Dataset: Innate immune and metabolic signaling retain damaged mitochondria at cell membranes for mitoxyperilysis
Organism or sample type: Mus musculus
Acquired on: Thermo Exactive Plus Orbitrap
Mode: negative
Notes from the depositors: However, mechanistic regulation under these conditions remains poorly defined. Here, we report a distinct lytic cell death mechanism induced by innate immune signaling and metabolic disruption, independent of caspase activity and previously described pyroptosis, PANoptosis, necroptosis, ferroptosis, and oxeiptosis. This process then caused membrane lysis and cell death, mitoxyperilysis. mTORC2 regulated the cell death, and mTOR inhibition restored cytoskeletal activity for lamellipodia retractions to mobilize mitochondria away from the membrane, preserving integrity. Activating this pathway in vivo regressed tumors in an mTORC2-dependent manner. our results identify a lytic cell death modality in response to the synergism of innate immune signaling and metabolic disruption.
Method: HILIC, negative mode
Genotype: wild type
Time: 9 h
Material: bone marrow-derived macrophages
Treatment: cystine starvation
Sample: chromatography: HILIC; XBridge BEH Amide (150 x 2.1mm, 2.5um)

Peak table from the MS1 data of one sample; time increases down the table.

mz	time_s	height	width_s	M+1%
101.0244	870	5.7e4	12	-
784.9142	870	5.1e4	9	-
290.0878	873	3.1e5	19	13
330.2034	873	1.3e5	9	-
168.9142	873	1.2e5	54	-
849.8405	873	8.9e4	16	-
326.0648	873	6.6e4	14	-
143.0350	873	6.4e4	17	-
160.8201	873	6.4e4	35	-
117.0557	873	6.4e4	12	-
400.1644	873	4.5e4	7	-
332.1613	873	4.4e4	12	-
154.9341	873	4.4e4	12	-
89.9695	875	1.9e5	67	-
854.9211	875	1.1e5	9	84
850.8402	875	8.2e4	16	-
108.8893	875	7.4e4	7	-
856.4216	875	6.4e4	19	-
110.9111	875	5.6e4	14	-
110.8862	875	5.0e4	7	-
185.0817	875	4.0e4	19	-
564.4817	877	1.5e5	9	-
743.3229	877	1.1e5	7	-
892.8868	877	1.1e5	9	77
867.9294	877	1.0e5	16	79
744.3214	877	9.8e4	7	-
745.3193	877	9.7e4	9	-
316.7226	877	7.4e4	12	-
123.9492	877	7.2e4	24	-
742.3229	877	7.1e4	9	-
891.8867	877	6.1e4	12	70
870.4362	877	4.7e4	12	-
560.4868	880	1.2e6	9	-
704.3592	880	1.1e6	9	-
338.6886	880	9.9e5	9	-
634.4203	880	8.6e5	9	-
708.3538	880	8.6e5	9	-
628.4286	880	8.4e5	9	-
114.8941	880	7.9e5	14	-
134.8661	880	7.4e5	33	-
